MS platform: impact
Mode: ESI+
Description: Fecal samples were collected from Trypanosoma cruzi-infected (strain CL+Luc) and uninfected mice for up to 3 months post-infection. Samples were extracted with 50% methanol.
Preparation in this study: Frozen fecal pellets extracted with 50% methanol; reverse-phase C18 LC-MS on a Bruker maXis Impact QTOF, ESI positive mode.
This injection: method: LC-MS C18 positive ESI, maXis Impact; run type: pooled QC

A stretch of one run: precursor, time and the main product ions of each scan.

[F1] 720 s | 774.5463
Peak m/z, Height
117.0966, 524
157.1053, 676
158.9675, 607
409.2706, 696
424.2723, 1000
569.3755, 676
725.8506, 772
772.5870, 545

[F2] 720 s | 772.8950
Peak m/z, Height
99.0848, 531
226.9583, 572
389.2623, 642
395.7617, 600
424.2866, 552
467.3110, 1000
482.3178, 924
725.5068, 979
769.5325, 731
770.0533, 559

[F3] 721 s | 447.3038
Peak m/z, Height
158.9701, 235
444.3325, 619
445.2766, 1000

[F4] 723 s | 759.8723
Peak m/z, Height
117.0956, 890
150.0982, 639
373.2367, 669
409.2668, 581
460.2953, 757
467.3195, 705
489.3246, 1000
496.3359, 823
554.3618, 617
723.4889, 713
758.0140, 559

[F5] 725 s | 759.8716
Peak m/z, Height
115.0807, 822
117.0941, 770
157.1294, 563
158.9682, 629
186.1296, 681
226.9585, 1000
273.1930, 607
373.2411, 585
409.2688, 830
431.2811, 970
447.2991, 637
467.3084, 637
488.3154, 763
496.3347, 711
505.3327, 681
525.3488, 689
621.4316, 578
680.4709, 607
737.5113, 644
738.5115, 666

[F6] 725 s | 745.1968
Peak m/z, Height
87.0509, 369
158.9664, 563
175.1386, 753
226.9567, 476
389.2519, 413
409.2691, 490
496.8409, 369
679.4629, 374
725.4892, 631
725.8381, 1000
726.1730, 544

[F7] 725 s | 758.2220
Peak m/z, Height
117.0920, 540
175.1386, 405
219.1646, 363
226.9526, 1000
409.2699, 405
433.2749, 380
438.2878, 346
438.7988, 333
447.2935, 354
505.3357, 430
549.3730, 329
665.4513, 350
679.4559, 548

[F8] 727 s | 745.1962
Peak m/z, Height
117.0965, 711
158.9665, 320
175.1346, 305
186.1286, 574
226.9546, 496
233.1778, 316
380.2511, 477
389.2568, 496
409.2652, 778
438.2885, 738
438.7843, 465
447.2929, 813
467.3064, 399
467.8143, 312
468.3129, 387
496.3358, 433
496.8286, 340
525.3446, 500
554.3852, 305
554.8740, 391
563.3775, 422
583.3901, 301
679.4578, 500
725.5072, 609
725.8329, 664
726.1686, 473
737.5073, 1000

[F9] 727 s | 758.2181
Peak m/z, Height
99.0844, 382
157.1086, 663
175.1377, 623
216.9266, 739
226.9551, 1000
375.2347, 442
402.2657, 895
402.7654, 447
403.2696, 387
431.2792, 427
438.2878, 910
438.7925, 498
447.2940, 789
460.3173, 538
467.3143, 713
489.3108, 910
489.8191, 678
505.3317, 507
518.3468, 382
547.3632, 482
576.3832, 482
621.4180, 387
665.4384, 382
679.4658, 457
713.9588, 422
723.4772, 507
754.8583, 407

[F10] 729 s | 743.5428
Peak m/z, Height
99.0846, 260
117.0941, 401
186.1261, 405
215.1482, 295
226.9527, 882
313.1996, 367
389.2528, 367
409.2676, 584
409.7654, 297
438.2915, 1000
438.7973, 515
439.2961, 375
467.3155, 380
467.8164, 295
496.3360, 464
505.3273, 304
525.3483, 426
563.3786, 426
583.3965, 251
621.4119, 253
679.4568, 375
737.4995, 300
740.1667, 293
740.5198, 565
740.7465, 344
740.8422, 536
741.0448, 399
741.5287, 272

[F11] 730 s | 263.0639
Peak m/z, Height
121.9705, 1000
123.9686, 412
131.9658, 193
133.9638, 94
139.9796, 128
141.9789, 50
144.9862, 232
146.9848, 92
179.0103, 210
181.0067, 538
183.0043, 182
191.0033, 111
193.0016, 80

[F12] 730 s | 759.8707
Peak m/z, Height
99.0843, 146
157.1052, 168
158.9687, 407
175.1364, 248
216.9258, 326
226.9559, 1000
352.8971, 268
373.2450, 156
389.2531, 233
409.2724, 151
420.8860, 169
431.2828, 214
438.2894, 462
447.2978, 171
460.3067, 146
467.3105, 207
489.3272, 402
496.3381, 146
505.3399, 239
518.3475, 224
547.3624, 275
554.8771, 159
583.3925, 164
723.4933, 194
737.4937, 185

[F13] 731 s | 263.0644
Peak m/z, Height
121.9703, 1000
123.9684, 433
131.9663, 197
133.9639, 106
138.9960, 44
139.9819, 128
141.9792, 53
144.9861, 234
146.9844, 100
179.0101, 208
181.0071, 527
183.0050, 188
189.0058, 41
191.0025, 87

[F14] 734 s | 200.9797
Peak m/z, Height
62.9356, 131
67.9405, 41
85.9498, 83
96.9432, 251
109.9759, 42
114.9522, 309
115.9555, 93
121.9708, 488
124.9480, 46
128.9308, 48
130.9685, 43
131.9634, 156
132.9625, 481
133.9652, 65
137.9710, 113
142.9587, 83
148.9813, 1000
149.9623, 52
149.9855, 44
150.9788, 584
155.9780, 290
158.9778, 207
160.9747, 122
177.9612, 124
178.9614, 40

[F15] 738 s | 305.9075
Peak m/z, Height
82.9530, 157
110.9469, 100
126.9401, 287
128.9382, 171
144.9514, 210
146.9471, 102
154.9362, 88
172.9448, 114
174.8747, 743
176.8714, 1000
177.8721, 115
178.8693, 677
190.8758, 152
192.8850, 125
194.8817, 140
196.8810, 102
208.8867, 133
214.9411, 81
218.8684, 148
220.8637, 125
222.8603, 105
226.8964, 341
236.8751, 145
238.8722, 139
254.8875, 162
256.8806, 242
258.8811, 153
300.8726, 81

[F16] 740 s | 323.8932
Peak m/z, Height
84.9645, 1000
102.9753, 167
126.9415, 140
159.9726, 120
174.8749, 241
176.8718, 338
178.8707, 250
188.8810, 193
196.8958, 151
198.8913, 171
206.8901, 234
212.9077, 131
214.9051, 296
216.9068, 193
220.8619, 125
222.8627, 138
224.9011, 318
232.9156, 388
234.9136, 173
236.8661, 129
240.8778, 132
254.8864, 132
256.8850, 231
258.8829, 207
276.9061, 177
277.9012, 124
280.8510, 177
280.8929, 120
